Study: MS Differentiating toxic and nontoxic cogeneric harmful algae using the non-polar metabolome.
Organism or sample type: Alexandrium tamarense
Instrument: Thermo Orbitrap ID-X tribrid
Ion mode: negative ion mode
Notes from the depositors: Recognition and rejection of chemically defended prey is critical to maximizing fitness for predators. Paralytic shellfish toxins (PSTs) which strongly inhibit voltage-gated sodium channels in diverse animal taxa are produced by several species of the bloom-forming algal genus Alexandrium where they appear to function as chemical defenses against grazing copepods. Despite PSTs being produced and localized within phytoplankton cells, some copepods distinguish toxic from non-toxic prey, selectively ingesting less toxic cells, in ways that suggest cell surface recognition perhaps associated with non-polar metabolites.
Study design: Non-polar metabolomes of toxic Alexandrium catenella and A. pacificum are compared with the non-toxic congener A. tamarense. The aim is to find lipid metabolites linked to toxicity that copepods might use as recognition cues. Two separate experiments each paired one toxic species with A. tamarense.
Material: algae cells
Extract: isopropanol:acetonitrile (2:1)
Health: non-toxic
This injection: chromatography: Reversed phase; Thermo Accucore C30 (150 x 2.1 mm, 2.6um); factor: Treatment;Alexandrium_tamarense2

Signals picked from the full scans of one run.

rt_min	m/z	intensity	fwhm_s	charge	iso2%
3.74	757.503	2.0e5	4	-	-
3.74	638.581	1.9e5	12	-	-
3.74	622.524	1.8e5	8	-	-
3.75	507.443	1.2e6	6	1	-
3.75	842.579	8.8e5	6	1	-
3.75	789.516	5.4e5	4	1	-
3.75	715.500	4.6e5	4	1	-
3.75	299.099	3.3e5	11	-	-
3.75	678.612	2.4e5	9	-	-
3.75	752.649	2.0e5	9	-	-
3.75	779.677	1.8e5	10	1	-
3.75	764.613	1.8e5	3	-	-
3.76	688.516	7.4e5	3	1	-
3.76	647.537	6.4e5	5	1	-
3.76	693.471	5.7e5	4	1	-
3.76	816.519	2.6e5	4	1	-
3.76	173.436	2.2e5	7	-	-
3.76	695.631	1.7e5	8	-	-
3.76	439.416	1.1e6	11	-	-
3.76	635.453	8.5e5	4	1	-
3.76	495.443	6.3e5	10	1	-
3.76	623.562	5.3e5	10	-	-
3.76	748.498	2.8e5	2	-	-
3.76	709.526	2.7e5	5	1	-
3.76	821.688	2.3e5	11	-	-
3.76	794.488	1.9e5	2	-	-
3.77	607.567	9.1e5	3	1	-
3.77	453.432	8.2e5	3	1	-
3.77	649.577	7.2e5	11	1	-
3.77	698.468	6.4e5	2	-	-
3.77	649.468	5.2e5	7	1	-
3.77	663.593	4.3e5	10	-	-
3.77	637.577	4.2e5	7	-	-
3.77	733.635	3.3e5	10	-	-
3.77	859.667	3.2e5	4	1	-
3.77	737.630	3.2e5	10	-	-
3.77	776.545	2.9e5	4	1	-
3.77	692.592	2.8e5	10	-	-
3.77	805.656	2.6e5	11	-	-
3.77	705.640	2.4e5	10	-	-
3.77	675.593	2.3e5	9	-	-
3.77	765.516	2.2e5	4	-	-
3.77	722.639	2.0e5	13	-	-
3.77	564.507	2.0e5	10	-	-
3.77	634.505	1.9e5	3	-	-
3.77	703.624	1.8e5	12	-	-
3.77	780.644	1.7e5	11	-	-
3.77	479.448	1.7e5	3	-	-
3.77	693.640	1.6e5	4	-	-
3.78	655.458	9.4e5	3	1	-
3.78	905.544	1.8e5	3	-	-
3.79	912.582	6.2e5	10	1	23
3.79	1455.056	4.3e5	3	1	38
3.81	1897.245	1.9e5	5	1	73
3.83	834.567	8.4e5	6	-	-
3.83	836.564	2.8e5	4	1	-
3.83	802.561	2.3e5	8	-	-
3.86	835.570	4.7e5	7	1	30
3.86	1519.088	3.1e5	5	1	49
3.87	784.574	2.8e5	8	-	-
3.87	1544.161	2.4e5	3	1	52
3.87	716.487	2.4e5	6	-	-
3.88	1607.172	8.1e5	7	1	62
3.88	730.503	1.7e5	4	-	-
3.88	776.517	1.8e5	5	1	-
3.89	746.506	6.7e5	9	1	-
3.89	846.529	5.7e5	5	1	17
3.89	671.510	3.3e5	2	-	-
3.89	727.516	2.3e5	4	1	-
3.89	899.605	2.2e5	4	1	-
3.89	820.514	2.1e5	5	1	-
3.89	720.482	1.7e5	3	1	-
3.89	793.559	1.7e5	6	1	-
3.90	668.493	1.3e6	7	1	13
3.90	1365.950	7.3e5	3	1	46
3.90	649.468	4.2e5	3	1	-
3.90	691.588	3.5e5	10	-	-
3.90	521.495	3.5e5	4	1	-
3.90	551.469	2.7e5	4	1	-
3.90	523.511	1.9e5	6	-	-
3.90	695.583	1.8e5	4	-	-
3.90	440.419	1.8e5	4	-	-
3.91	623.562	1.3e6	10	1	9
3.91	551.506	1.2e6	3	1	-
3.91	635.562	1.1e6	9	1	-
3.91	521.459	1.0e6	4	1	7
3.91	870.610	9.9e5	5	1	-
3.91	748.484	9.3e5	4	-	-
3.91	649.577	8.8e5	10	-	-
3.91	679.588	5.7e5	10	1	-
3.91	579.499	4.2e5	5	-	-
3.91	451.416	4.0e5	3	1	-
3.91	523.474	3.7e5	4	-	-
3.91	675.484	2.6e5	3	-	-
3.91	695.619	2.6e5	4	1	-
3.91	738.532	2.4e5	3	1	-
3.91	649.614	2.4e5	4	1	-
3.91	672.514	2.3e5	4	-	-
3.91	779.641	2.2e5	10	-	-
3.91	585.329	2.2e5	5	-	-
3.91	875.562	2.2e5	4	1	-
3.91	857.651	2.0e5	4	1	-
3.91	507.443	2.0e5	4	-	-
3.91	720.623	2.0e5	3	-	-
3.91	723.615	2.0e5	4	1	-
3.91	693.567	1.9e5	19	-	-
3.91	775.646	1.9e5	5	-	-
3.91	819.451	1.8e5	3	1	-
3.91	997.519	1.8e5	5	1	-
3.91	700.477	1.7e5	3	-	-
3.91	695.445	1.7e5	4	-	-
3.92	586.484	1.1e6	3	1	-
3.92	605.551	4.9e5	5	1	-
3.92	972.627	4.5e5	4	1	-
3.92	607.530	3.8e5	4	-	-
3.92	453.432	3.0e5	9	1	-
3.92	565.483	2.6e5	10	-	-
3.92	1043.561	2.5e5	3	1	-
3.92	633.546	1.9e5	11	-	-
3.92	736.618	1.9e5	3	-	-
3.92	1276.939	1.9e5	2	1	-
3.92	578.523	1.8e5	9	-	-
3.92	678.576	1.7e5	4	-	-
3.92	635.525	1.6e5	11	-	-
3.93	439.416	4.2e5	5	-	-
3.93	609.546	4.1e5	10	1	-
3.93	736.493	3.5e5	4	1	-
3.93	705.604	3.1e5	5	1	-
3.93	638.500	2.9e5	4	1	-
3.93	721.599	2.6e5	4	-	-
3.93	539.469	2.5e5	5	-	-
3.93	707.583	2.1e5	10	-	-
3.93	861.683	1.8e5	9	-	-
3.93	1615.129	1.7e5	4	1	70
3.93	469.402	1.6e5	4	-	-
3.94	1013.514	9.9e5	5	1	18
3.94	1203.955	3.7e5	2	1	-
3.94	622.549	2.7e5	10	-	-
3.94	622.460	2.0e5	3	-	-
3.95	772.558	6.7e5	4	1	-
3.95	674.476	4.8e5	5	-	-
3.95	871.558	3.0e5	4	1	-
3.95	684.449	1.7e5	3	-	-
3.96	883.519	5.4e5	5	1	22
3.96	1632.071	4.6e5	3	1	80
3.96	772.513	4.4e5	8	-	-
3.96	1433.001	3.7e5	3	1	49
3.96	862.626	2.5e5	6	1	-
3.96	1459.017	2.1e5	3	1	-
3.96	851.508	1.7e5	3	-	-
3.97	745.541	5.6e5	4	1	-
3.97	996.658	5.1e5	5	1	26
3.98	1040.901	6.4e5	3	1	25
3.98	632.439	4.2e5	4	1	-
3.98	597.452	2.5e5	4	1	-
3.98	635.537	2.1e5	5	-	-
3.98	750.551	1.8e5	3	1	-
3.99	1066.917	5.8e5	3	1	28
3.99	651.484	4.4e5	5	1	-
3.99	1239.971	3.8e5	4	1	29
3.99	719.620	3.3e5	10	-	-
3.99	763.646	3.1e5	10	1	-
3.99	709.599	3.1e5	9	-	-
3.99	661.577	3.1e5	9	1	-
3.99	1107.318	2.2e5	4	-	-
3.99	761.666	2.1e5	6	-	-
3.99	819.672	2.0e5	6	-	-
3.99	864.546	1.9e5	3	-	-
3.99	663.557	1.9e5	10	-	-
4.00	158.975	1.0e6	4	-	-
4.00	712.492	8.0e5	4	1	-
4.00	565.520	6.9e5	10	1	-
4.00	621.546	6.7e5	10	-	-
4.00	459.409	6.3e5	4	1	36
4.00	383.353	6.1e5	4	1	-
4.00	771.518	5.6e5	4	1	31
4.00	793.657	2.8e5	10	-	-
4.00	722.639	2.7e5	10	-	-
4.00	633.582	2.2e5	7	1	-
4.00	700.516	1.8e5	4	-	-
4.00	708.623	1.8e5	11	-	-
4.00	849.719	1.7e5	29	-	-
4.00	841.547	1.4e6	4	1	16
4.00	725.481	9.9e5	4	1	10
4.00	909.580	9.5e5	4	1	19
4.00	717.495	5.9e5	4	1	-
4.00	501.396	5.7e5	4	1	-
4.00	583.414	5.7e5	4	1	-
4.00	790.561	5.4e5	4	1	-
4.00	699.465	5.2e5	4	1	-
4.00	749.630	4.0e5	10	-	-
4.00	1105.914	3.6e5	3	1	-
4.00	681.473	3.4e5	4	1	-
4.00	733.635	3.1e5	6	1	-
4.00	807.793	3.1e5	3	1	-
4.00	724.484	2.5e5	4	-	-
4.00	1079.898	2.4e5	3	1	-
4.00	231.932	2.1e5	10	-	-
4.00	786.529	1.8e5	4	-	-
4.00	692.592	1.7e5	4	-	-
